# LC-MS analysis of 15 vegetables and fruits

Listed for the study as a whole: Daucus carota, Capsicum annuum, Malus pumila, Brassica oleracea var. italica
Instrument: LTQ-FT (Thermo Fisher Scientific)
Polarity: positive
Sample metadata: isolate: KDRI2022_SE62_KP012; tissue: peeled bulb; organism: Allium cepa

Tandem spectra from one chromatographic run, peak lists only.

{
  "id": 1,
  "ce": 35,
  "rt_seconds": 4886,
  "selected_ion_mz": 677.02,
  "mass": [224.77,264.95,267.12,323.43,347.17,352.57,363.12,365.13,369.09,378.88,383.53,409.46,416.56,419.70,447.40,455.25,476.56,497.21,514.35,515.32,519.62,523.21,535.52,574.44,586.15,603.55,608.85,611.33,617.65,622.85,632.88,638.15,640.95,658.61,659.26],
  "i": [12,29,10,9,46,18,9,15,13,6,9,19,10,14,24,10,46,22,9,31,19,20,44,5,12,19,5,27,6,35,13,17,27,100,14]
}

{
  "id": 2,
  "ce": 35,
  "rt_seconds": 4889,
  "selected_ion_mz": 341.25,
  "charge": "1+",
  "mass": [307.21,325.26],
  "i": [5,100]
}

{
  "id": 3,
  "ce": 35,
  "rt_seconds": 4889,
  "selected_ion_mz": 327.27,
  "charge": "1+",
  "mass": [128.98,142.97,143.99,200.07,214.17,228.04,250.19,254.28,282.14,286.87,292.36,300.24,310.20,311.28],
  "i": [4,3,3,4,8,5,3,2,7,4,4,3,100,9]
}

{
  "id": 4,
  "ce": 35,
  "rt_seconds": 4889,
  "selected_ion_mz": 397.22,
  "mass": [132.95,147.05,187.21,215.04,215.92,223.11,228.04,250.92,252.95,261.66,266.84,271.01,279.26,280.84,282.40,287.33,299.07,303.18,305.21,307.28,309.11,311.34,313.36,323.22,326.38,327.17,336.44,348.30,349.24,351.14,353.38,356.03,361.04,367.08,379.28,380.24],
  "i": [5,6,5,4,5,5,4,6,7,6,9,4,4,5,4,5,6,4,4,22,4,8,5,11,7,4,7,4,5,15,9,6,6,11,100,9]
}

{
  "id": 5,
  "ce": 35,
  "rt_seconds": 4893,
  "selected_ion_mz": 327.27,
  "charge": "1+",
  "mass": [129.02,142.90,212.93,214.01,226.04,228.18,250.03,282.38,286.94,292.17,297.12,300.27,310.18,311.19],
  "i": [3,2,3,5,2,5,6,8,3,3,2,2,100,5]
}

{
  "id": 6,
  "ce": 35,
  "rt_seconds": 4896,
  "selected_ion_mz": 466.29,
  "mass": [228.01,251.29,279.69,284.31,303.08,304.12,307.16,325.30,336.27,366.27,368.40,405.09,417.19,423.24,448.11,449.06],
  "i": [2,2,4,2,18,58,3,61,2,2,2,10,3,5,100,8]
}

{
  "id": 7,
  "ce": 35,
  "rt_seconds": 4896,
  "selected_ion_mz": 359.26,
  "mass": [133.04,147.05,245.18,251.21,265.09,323.34,341.15,342.10],
  "i": [2,3,2,14,8,6,100,4]
}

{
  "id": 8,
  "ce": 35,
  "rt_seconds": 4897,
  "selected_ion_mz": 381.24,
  "mass": [245.11,251.14,265.03,291.29,308.35,316.58,320.99,335.18,353.31,363.22,364.33,371.93],
  "i": [2,3,2,3,2,2,3,4,3,100,4,4]
}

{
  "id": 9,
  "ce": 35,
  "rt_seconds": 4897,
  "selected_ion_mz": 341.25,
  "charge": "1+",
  "mass": [135.00,248.23,296.57,306.18,324.19,325.14],
  "i": [4,5,2,5,100,3]
}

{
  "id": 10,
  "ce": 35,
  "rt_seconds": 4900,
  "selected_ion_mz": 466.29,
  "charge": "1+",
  "mass": [303.25,304.14,325.34,367.56,375.29,383.54,403.34,405.17,447.64,448.27],
  "i": [31,33,73,2,4,3,2,3,2,100]
}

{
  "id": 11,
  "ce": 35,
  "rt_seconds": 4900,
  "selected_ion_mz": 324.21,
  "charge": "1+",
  "mass": [212.02,268.10,306.22],
  "i": [3,100,2]
}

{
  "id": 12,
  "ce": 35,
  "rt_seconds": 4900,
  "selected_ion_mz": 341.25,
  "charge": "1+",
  "mass": [134.95,248.34,293.10,296.41,306.22,323.17,324.23],
  "i": [3,5,3,4,8,7,100]
}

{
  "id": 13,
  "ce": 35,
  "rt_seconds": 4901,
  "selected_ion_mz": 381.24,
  "mass": [194.98,250.71,252.29,255.31,263.62,291.28,307.05,308.75,321.22,323.30,335.12,345.26,353.22,363.28,364.21],
  "i": [2,2,3,2,2,2,3,4,8,3,4,3,3,100,4]
}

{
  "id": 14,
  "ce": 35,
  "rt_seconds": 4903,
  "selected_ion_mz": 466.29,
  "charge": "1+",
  "mass": [294.48,302.94,304.17,309.37,325.35,347.19,405.02,422.18,448.18,449.14],
  "i": [4,18,39,3,93,2,6,5,100,2]
}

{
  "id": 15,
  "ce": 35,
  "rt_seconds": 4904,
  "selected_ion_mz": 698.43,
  "mass": [279.39,291.94,293.17,308.16,339.12,356.93,394.20,409.43,432.53,476.16,501.22,506.98,536.64,540.38,553.66,559.19,568.24,581.29,582.53,613.92,616.11,617.07,631.34,632.63,650.50,652.50,655.02,659.15,661.87,663.10,666.23,667.00,675.70,680.01,680.90,681.67],
  "i": [34,8,71,23,36,14,17,17,22,14,100,9,10,10,14,12,9,26,9,14,10,16,35,8,26,34,45,48,16,24,31,8,51,84,48,45]
}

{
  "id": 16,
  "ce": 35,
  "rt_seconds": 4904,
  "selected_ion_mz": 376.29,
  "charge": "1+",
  "mass": [128.95,136.97,141.16,163.23,166.08,179.05,212.45,214.04,220.14,238.96,256.30,261.17,266.10,267.03,270.36,280.02,283.27,286.26,298.30,298.93,303.46,308.97,317.45,318.23,320.73,327.07,341.24,341.87,344.56,349.07,357.01,357.96,358.91,360.37,366.97,370.18],
  "i": [4,6,13,6,6,6,7,7,10,5,4,18,14,6,14,14,5,21,7,10,9,18,7,6,7,30,99,12,9,8,10,100,77,4,13,5]
}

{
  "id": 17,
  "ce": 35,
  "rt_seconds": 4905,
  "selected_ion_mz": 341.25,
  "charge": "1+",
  "mass": [109.06,248.38,296.30,300.84,306.32,324.22,325.16],
  "i": [2,3,8,2,4,100,2]
}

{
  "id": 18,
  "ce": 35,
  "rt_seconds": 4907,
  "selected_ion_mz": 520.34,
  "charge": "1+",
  "mass": [183.96,502.34],
  "i": [100,61]
}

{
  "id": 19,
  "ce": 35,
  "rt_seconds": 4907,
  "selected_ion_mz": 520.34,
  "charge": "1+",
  "mass": [183.97,185.04,503.37],
  "i": [100,27,70]
}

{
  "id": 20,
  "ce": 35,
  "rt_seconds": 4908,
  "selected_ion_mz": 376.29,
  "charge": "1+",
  "mass": [110.78,114.88,121.03,132.17,154.97,169.17,200.83,222.91,224.90,241.08,244.22,248.16,251.25,259.20,266.28,267.14,269.20,276.29,279.76,286.93,293.23,299.30,302.19,324.90,327.11,329.84,330.74,331.38,333.16,334.89,341.25,342.32,345.17,347.30,358.06,359.03],
  "i": [5,8,6,7,7,10,9,9,8,5,9,15,4,11,4,19,6,10,5,10,5,5,7,7,21,5,6,5,16,14,100,4,11,40,39,84]
}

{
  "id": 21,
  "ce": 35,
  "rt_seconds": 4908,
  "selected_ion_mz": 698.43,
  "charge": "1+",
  "mass": [196.93,255.21,272.10,306.93,321.45,325.37,327.32,356.23,365.17,379.25,409.66,419.43,433.35,494.25,498.15,501.34,519.15,525.54,536.28,542.36,561.61,570.01,600.55,619.60,621.72,636.00,640.88,645.42,650.06,651.89,659.01,662.39,663.24,680.13,681.06,698.28],
  "i": [21,17,31,31,11,9,15,11,20,10,12,60,15,16,13,18,26,18,31,10,17,19,22,41,10,10,8,23,20,52,11,26,8,100,61,14]
}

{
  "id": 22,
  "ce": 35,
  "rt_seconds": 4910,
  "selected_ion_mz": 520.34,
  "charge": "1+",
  "mass": [183.95,502.37],
  "i": [100,63]
}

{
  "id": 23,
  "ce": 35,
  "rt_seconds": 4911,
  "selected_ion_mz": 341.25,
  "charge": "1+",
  "mass": [307.27,325.20],
  "i": [8,100]
}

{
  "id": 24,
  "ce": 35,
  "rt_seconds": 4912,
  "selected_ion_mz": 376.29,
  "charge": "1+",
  "mass": [119.16,151.01,164.65,166.77,174.02,189.89,213.25,226.15,237.93,239.22,248.27,263.90,272.23,277.15,281.16,282.99,284.78,286.15,288.02,289.19,308.41,316.19,317.17,327.29,332.51,333.33,334.99,336.05,341.01,341.70,344.08,346.22,347.53,358.20,359.08,367.25],
  "i": [14,20,14,7,9,7,14,29,17,11,12,10,15,12,9,7,13,9,9,26,11,10,26,36,13,10,22,17,78,13,10,17,7,99,100,10]
}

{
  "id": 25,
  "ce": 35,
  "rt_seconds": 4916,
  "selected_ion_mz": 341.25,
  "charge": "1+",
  "mass": [247.21,296.60,307.22,325.21],
  "i": [3,3,6,100]
}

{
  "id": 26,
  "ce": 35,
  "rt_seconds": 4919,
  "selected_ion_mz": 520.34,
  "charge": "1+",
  "mass": [184.00,185.07,186.05,302.27,491.06,502.52,504.33],
  "i": [99,42,21,2,2,2,100]
}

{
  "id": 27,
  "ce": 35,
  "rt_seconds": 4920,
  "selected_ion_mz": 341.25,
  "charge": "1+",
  "mass": [247.19,307.23,325.27],
  "i": [4,7,100]
}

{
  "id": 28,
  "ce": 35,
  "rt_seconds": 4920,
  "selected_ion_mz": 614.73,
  "mass": [220.14,236.69,281.16,305.21,307.17,315.24,352.98,368.36,373.26,416.39,417.26,423.41,453.44,467.67,470.44,475.43,479.54,487.29,526.66,528.36,533.25,533.99,547.30,558.99,566.34,569.21,569.87,572.46,578.86,580.33,583.04,591.27,595.34,596.55,597.39,600.87],
  "i": [18,25,30,20,100,13,16,16,18,14,17,23,14,28,16,13,15,12,14,17,17,13,17,36,25,23,31,12,25,31,35,20,13,52,56,27]
}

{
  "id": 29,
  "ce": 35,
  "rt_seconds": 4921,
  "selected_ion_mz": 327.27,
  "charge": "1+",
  "mass": [97.00,110.96,128.97,129.85,156.07,199.98,213.02,214.08,227.36,228.10,232.13,250.20,282.18,286.97,299.89,310.19],
  "i": [2,3,4,2,2,2,2,10,5,5,3,7,6,4,3,100]
}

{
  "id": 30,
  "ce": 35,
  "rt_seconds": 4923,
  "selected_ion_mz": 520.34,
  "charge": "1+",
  "mass": [183.96,184.98,185.95,503.43,504.39],
  "i": [86,37,24,8,100]
}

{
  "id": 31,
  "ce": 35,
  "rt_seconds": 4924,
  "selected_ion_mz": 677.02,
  "mass": [291.13,340.08,341.07,370.37,384.78,386.70,406.43,423.19,441.27,443.19,475.01,504.96,529.72,533.04,547.57,563.58,573.55,575.09,588.38,590.26,600.59,608.74,611.43,617.23,618.68,623.27,627.20,630.23,631.57,637.41,640.60,643.55,649.67,653.47,658.39,659.42],
  "i": [26,22,16,16,19,57,33,23,57,18,44,76,23,39,100,26,20,37,19,46,15,26,44,20,53,17,20,36,41,34,56,34,21,35,67,86]
}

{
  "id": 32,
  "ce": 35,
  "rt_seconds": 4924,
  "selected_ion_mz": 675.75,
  "mass": [299.41,312.22,321.35,327.10,351.59,356.90,369.74,391.07,397.12,399.25,405.83,419.09,434.55,443.20,491.35,512.09,513.17,545.47,548.59,586.18,587.75,588.65,589.39,601.70,602.94,610.02,615.19,615.83,626.69,629.54,630.29,631.47,638.98,640.12,657.23,657.92],
  "i": [11,13,32,12,17,31,27,20,13,14,19,23,12,36,27,22,28,33,45,13,27,34,25,65,40,28,100,15,26,32,42,28,13,13,90,61]
}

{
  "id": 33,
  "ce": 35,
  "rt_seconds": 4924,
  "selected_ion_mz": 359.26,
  "mass": [120.98,135.05,229.16,247.15,251.27,258.51,265.36,279.85,303.25,315.20,323.53,324.22,327.78,341.18,342.08],
  "i": [3,2,3,4,22,2,9,3,3,3,4,2,2,100,5]
}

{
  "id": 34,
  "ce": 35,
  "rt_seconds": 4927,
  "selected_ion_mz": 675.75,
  "mass": [257.45,289.11,304.90,306.95,332.24,339.33,340.02,349.36,373.28,387.21,442.95,482.17,487.05,488.35,495.09,498.27,499.23,503.19,512.31,513.14,517.30,586.08,587.73,589.47,602.03,603.17,609.79,613.34,623.95,639.34,639.97,642.78,647.49,657.56,658.30,676.06],
  "i": [25,28,15,11,20,24,14,26,34,11,36,13,14,12,30,25,32,79,24,11,47,20,12,36,23,32,100,53,56,19,18,49,25,27,24,26]
}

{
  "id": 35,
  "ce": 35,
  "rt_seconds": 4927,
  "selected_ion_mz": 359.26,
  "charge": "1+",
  "mass": [120.97,134.95,172.99,210.89,247.12,251.28,265.18,313.28,323.32,326.98,338.61,341.11,342.30],
  "i": [4,5,3,2,3,14,9,4,8,2,2,100,4]
}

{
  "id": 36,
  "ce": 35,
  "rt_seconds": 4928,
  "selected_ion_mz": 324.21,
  "mass": [212.09,268.13,306.18],
  "i": [4,100,2]
}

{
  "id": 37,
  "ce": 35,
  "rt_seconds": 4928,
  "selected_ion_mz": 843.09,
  "mass": [249.18,253.11,312.00,382.94,472.12,506.63,579.97,603.50,648.55,652.50,655.37,656.41,672.73,681.10,701.62,715.12,745.78,769.12,778.19,783.73,785.53,806.33,808.50,824.71],
  "i": [33,20,20,50,31,64,53,36,42,34,96,29,8,36,61,32,40,31,31,30,46,100,44,95]
}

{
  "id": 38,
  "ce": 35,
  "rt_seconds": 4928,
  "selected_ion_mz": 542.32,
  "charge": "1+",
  "mass": [413.02,451.93,483.34,524.34],
  "i": [4,2,100,3]
}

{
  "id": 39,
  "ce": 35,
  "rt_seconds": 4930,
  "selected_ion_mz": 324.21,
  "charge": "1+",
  "mass": [212.07,268.12],
  "i": [3,100]
}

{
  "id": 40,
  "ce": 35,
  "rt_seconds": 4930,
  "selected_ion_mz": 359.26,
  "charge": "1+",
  "mass": [124.85,247.22,251.21,265.20,271.24,279.54,283.19,323.21,331.31,341.25,342.20],
  "i": [3,4,18,6,3,3,2,3,2,100,6]
}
